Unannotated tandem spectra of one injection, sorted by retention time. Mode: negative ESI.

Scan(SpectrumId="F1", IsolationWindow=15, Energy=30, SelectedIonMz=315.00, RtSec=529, msms={61.99: 11, 132.98: 10, 146.96: 22, 150.95: 11, 150.99: 9, 174.95: 15, 183.01: 61, 184.02: 8, 220.93: 7, 234.94: 11, 236.91: 15, 264.90: 11, 311.17: 100, 312.17: 18})

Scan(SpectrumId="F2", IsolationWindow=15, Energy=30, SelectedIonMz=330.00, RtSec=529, msms={57.03: 6, 68.99: 49, 87.01: 9, 117.00: 6, 132.98: 5, 166.99: 26, 183.01: 74, 184.02: 9, 220.93: 9, 236.91: 14, 264.90: 6, 325.18: 100, 326.19: 24, 327.18: 6})

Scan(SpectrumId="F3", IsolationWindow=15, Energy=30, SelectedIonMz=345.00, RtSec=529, msms={130.98: 16, 132.98: 20, 146.96: 35, 180.97: 15, 183.01: 94, 194.98: 17, 220.93: 25, 238.94: 15, 266.93: 23, 296.94: 14, 310.92: 19, 324.94: 14, 339.20: 100, 340.20: 28})

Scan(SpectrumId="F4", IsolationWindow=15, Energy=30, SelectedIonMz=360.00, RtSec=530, msms={130.98: 27, 132.98: 34, 146.96: 100, 174.96: 61, 181.00: 40, 194.98: 22, 209.00: 44, 220.93: 48, 234.94: 38, 238.94: 27, 266.93: 28, 310.92: 23, 310.96: 33, 338.95: 47})

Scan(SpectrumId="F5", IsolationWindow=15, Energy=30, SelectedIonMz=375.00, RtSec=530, msms={57.03: 12, 87.01: 15, 102.99: 14, 118.97: 15, 130.98: 18, 132.98: 15, 146.96: 100, 174.95: 97, 196.94: 17, 220.93: 19, 236.90: 35, 264.90: 42, 304.91: 15, 326.90: 16})

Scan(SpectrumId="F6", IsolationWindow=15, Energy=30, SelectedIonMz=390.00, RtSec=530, msms={57.03: 25, 87.01: 27, 102.99: 43, 118.96: 28, 130.98: 55, 132.98: 45, 146.96: 100, 160.98: 46, 174.95: 59, 220.93: 30, 232.95: 26, 234.94: 24, 236.91: 45, 264.90: 68})

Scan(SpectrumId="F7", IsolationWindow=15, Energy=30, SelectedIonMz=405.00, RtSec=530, msms={57.03: 11, 87.01: 10, 102.99: 22, 118.97: 20, 130.98: 46, 132.98: 29, 146.96: 100, 158.98: 19, 160.98: 25, 174.95: 89, 220.93: 14, 248.92: 17, 274.96: 18, 276.92: 12})

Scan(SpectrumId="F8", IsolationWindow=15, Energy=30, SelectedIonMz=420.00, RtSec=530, msms={108.99: 8, 118.97: 10, 130.98: 14, 132.98: 11, 146.96: 100, 160.98: 11, 174.95: 94, 276.92: 15, 304.91: 13, 387.27: 24, 388.28: 8, 389.25: 11, 419.30: 32, 420.30: 11})

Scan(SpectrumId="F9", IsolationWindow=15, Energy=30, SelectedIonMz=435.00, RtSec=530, msms={57.03: 5, 87.01: 6, 118.96: 12, 146.96: 100, 174.95: 100, 220.93: 6, 264.90: 8, 304.91: 19, 322.89: 7, 340.91: 6, 350.89: 7, 366.88: 6, 394.88: 6, 403.27: 6})

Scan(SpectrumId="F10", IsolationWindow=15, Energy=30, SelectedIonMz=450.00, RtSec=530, msms={57.03: 49, 87.01: 46, 97.06: 36, 130.98: 35, 146.96: 94, 174.96: 63, 234.94: 41, 236.91: 53, 264.90: 100, 278.92: 31, 310.87: 38, 354.86: 33, 366.86: 38, 382.86: 44})

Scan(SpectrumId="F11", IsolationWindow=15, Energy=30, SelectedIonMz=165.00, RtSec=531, msms={68.99: 100, 86.99: 6, 102.99: 49, 103.99: 7, 104.99: 12, 118.96: 12, 130.98: 54, 131.98: 9, 132.98: 24, 146.96: 5})

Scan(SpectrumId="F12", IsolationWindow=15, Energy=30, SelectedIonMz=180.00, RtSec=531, msms={118.96: 54, 146.96: 100, 174.95: 6})

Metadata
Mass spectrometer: Thermo Q Exactive Orbitrap
Sample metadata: run type: standard; material: small molecule standard mixes; method: negative ion mode, C18 reversed phase; sample source: standards (STD); chromatography: Reversed phase; Thermo Hypersil GOLD aQ C18 (100 x 2.1mm,1.9um)
Dataset: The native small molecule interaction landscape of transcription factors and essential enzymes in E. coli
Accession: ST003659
